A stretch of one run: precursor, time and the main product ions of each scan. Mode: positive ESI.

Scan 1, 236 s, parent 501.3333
strong (>30%): 290.1351 499.3119 501.3272
medium (5-30%): 123.0254 125.0981 142.0329 155.0709 188.1013 237.0949 288.1537 292.1621 325.2404 336.1561 375.6831 404.2753 463.2996 463.5053 484.3186

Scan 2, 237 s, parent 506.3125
strong (>30%): 504.3319 506.3050
medium (5-30%): 160.0725 181.1243 198.1122 233.1905 274.0660 299.2041 309.0997 311.0963 398.1365 410.2605 426.8032 488.2969 489.3026 503.2154 503.3394 504.2728

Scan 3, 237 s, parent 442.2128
strong (>30%): 168.0813 442.2067
medium (5-30%): 117.0725 134.0964 156.1111 160.1153 171.1173 188.1417 212.1406 220.1125 236.1480 264.1216 268.1411 318.1793 353.1851 380.2683 391.1856 440.1987

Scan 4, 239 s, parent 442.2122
strong (>30%): 168.0870 442.2076
medium (5-30%): 112.0264 118.9514 128.0626 150.1268 186.1283 188.1441 220.1156 229.1245 236.1503 261.1606 269.0513 271.6989 303.2179 305.9098 375.2049 439.1384

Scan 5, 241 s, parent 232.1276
strong (>30%): 202.1147 211.1185 232.1260
medium (5-30%): 100.0228 113.0278 145.1020 147.0649 148.1143 153.0575 165.1022 167.9531 168.0844 170.0924 182.1011 203.1144 211.1618 212.1202 230.2456

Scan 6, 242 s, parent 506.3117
strong (>30%): 488.2974 489.2991 506.3062
medium (5-30%): 120.0784 130.0684 179.0490 213.1621 223.1327 231.1382 244.1398 292.1574 311.1044 314.6848 424.9876 474.7432 486.1422 503.3269 504.2796

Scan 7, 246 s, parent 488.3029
strong (>30%): 488.2999
medium (5-30%): 151.0321 158.0819 215.1784 233.1905 234.1951 257.1843 342.4176 391.2529 392.2475 485.7090 486.2069
weak (<5%): 145.0517 160.1355 175.0160 263.0973 280.1389 472.1905

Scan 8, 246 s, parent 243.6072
strong (>30%): 151.0316
medium (5-30%): 110.0028 111.0091 152.0987 153.0280 153.0452 154.0317 169.9971 170.0568 185.0643 188.1720 200.0105 201.9744 211.1012 222.1261 228.1043 236.1060 241.2038

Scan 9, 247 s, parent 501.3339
strong (>30%): 501.3306
medium (5-30%): 196.0669 210.1278 214.0902 239.1464 276.3079 290.1480 291.1447 300.1516 326.1204 338.8801 381.1537 386.2679 404.2735 405.2859 410.2121 454.2324 466.3118

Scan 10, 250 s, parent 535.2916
strong (>30%): 535.2857
medium (5-30%): 133.1002 139.0058 147.9980 153.0599 233.1183 280.1786 305.2102 312.0704 315.1544 337.1783 337.2368 441.1273 501.2881 519.4889 528.3358 533.1503 533.3359

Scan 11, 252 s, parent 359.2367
strong (>30%): 357.2036 359.2374
medium (5-30%): 165.0536 177.1260 204.0786 209.1076 217.1969 227.1307 263.1262 272.0433 280.1022 289.9504 293.1926 307.0770 323.1976 337.6647 340.7291 352.7064

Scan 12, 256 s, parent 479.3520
strong (>30%): 479.3475
medium (5-30%): 109.0997 142.0660 156.1369 178.0676 184.1327 202.1456 255.1549 268.1573 278.1236 299.1969 365.1718 366.2947 382.2889 418.2200 441.7169 464.2867 477.2272

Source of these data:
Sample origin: Cyanobacteria
Instrument: maXis
Preparation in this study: Cyanobacterial extracts fractionated in 96-well plates, analyzed by LC-ESI-qToF MS/MS on a maXis instrument.
Run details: method: LC-ESI-qToF MS/MS, maXis
Study: Cyanobacteria
